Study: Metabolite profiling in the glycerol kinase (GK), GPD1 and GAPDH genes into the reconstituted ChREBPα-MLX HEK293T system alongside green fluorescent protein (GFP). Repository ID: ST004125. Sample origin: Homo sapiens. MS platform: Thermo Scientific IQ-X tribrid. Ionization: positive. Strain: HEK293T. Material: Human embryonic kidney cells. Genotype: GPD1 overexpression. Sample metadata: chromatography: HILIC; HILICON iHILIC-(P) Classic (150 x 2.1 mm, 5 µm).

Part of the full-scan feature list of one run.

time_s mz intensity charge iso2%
222 421.174 4.0e4 - -
222 261.121 3.9e4 - -
222 452.395 3.9e4 - -
222 402.188 3.8e4 - -
222 248.995 3.8e4 - -
222 338.133 3.7e4 - -
224 104.107 4.1e5 1 -
224 257.114 2.0e5 1 -
224 126.103 5.0e4 - -
224 313.177 4.9e4 - -
224 246.134 4.1e4 - -
224 205.029 4.0e4 - -
225 82.053 7.7e4 - -
227 252.025 5.7e4 - -
228 236.128 1.5e5 - -
228 219.080 1.2e5 - -
228 245.150 5.8e4 - -
228 172.074 4.5e4 - -
228 306.077 3.7e4 - -
229 128.954 1.7e5 - -
229 295.048 6.1e4 - -
229 223.027 5.4e4 - -
229 160.133 4.6e4 - -
229 100.039 4.5e4 - -
231 187.058 5.0e5 - -
231 203.032 2.4e5 - -
231 515.210 1.0e5 - -
231 195.062 8.8e4 - -
232 454.186 6.9e5 - -
232 174.076 4.9e5 - -
232 158.118 4.8e5 1 -
232 233.152 4.4e5 - -
232 224.074 2.7e5 - -
232 176.092 2.6e5 - -
232 147.065 2.5e5 - -
232 180.077 2.5e5 - -
232 346.162 2.3e5 - -
232 208.064 2.2e5 - -
232 158.081 2.2e5 - -
232 103.039 2.2e5 - -
232 119.070 2.1e5 - -
232 255.145 2.1e5 - -
232 199.085 1.9e5 - -
232 196.058 1.9e5 - -
232 85.029 1.7e5 - -
232 205.119 1.6e5 - -
232 384.118 1.5e5 - -
232 204.123 1.5e5 - -
232 343.198 1.4e5 - -
232 212.032 1.2e5 - -
232 227.043 1.0e5 - -
232 211.069 1.0e5 - -
232 87.044 9.7e4 - -
232 290.117 9.4e4 - -
232 189.087 9.1e4 - -
232 264.144 8.2e4 - -
232 727.388 7.2e4 - -
232 137.059 6.9e4 - -
232 233.090 6.9e4 - -
232 213.123 6.8e4 - -
232 231.225 6.4e4 - -
232 284.161 6.4e4 - -
232 318.155 6.2e4 - -
232 89.060 6.0e4 - -
232 210.113 5.5e4 - -
232 238.073 4.7e4 - -
232 424.364 4.0e4 - -
232 352.307 4.0e4 - -
232 306.112 3.9e4 - -
232 186.124 3.6e4 - -
234 201.053 4.8e5 - -
234 95.060 4.4e5 - -
234 246.145 3.5e5 - -
234 148.061 3.5e5 - -
234 196.097 2.7e5 - -
234 301.176 2.3e5 - -
234 329.182 2.3e5 - -
234 157.061 2.0e5 - -
234 272.161 2.0e5 - -
234 290.135 1.5e5 - -
234 373.209 1.2e5 - -
234 102.055 1.1e5 - -
234 289.122 9.1e4 - -
234 328.151 8.5e4 - -
234 160.097 8.0e4 - -
234 188.092 3.9e4 - -
235 115.070 7.2e5 1 -
235 371.168 5.8e5 1 -
235 232.165 4.4e5 - -
235 142.063 3.9e5 - -
235 631.804 3.6e5 - -
235 164.038 3.1e5 - -
235 400.220 3.0e5 - -
235 146.027 2.5e5 - -
235 232.172 2.4e5 - -
235 103.087 2.2e5 - -
235 727.836 2.0e5 - -
235 85.076 1.9e5 - -
235 310.129 1.6e5 - -
235 713.372 1.4e5 - -
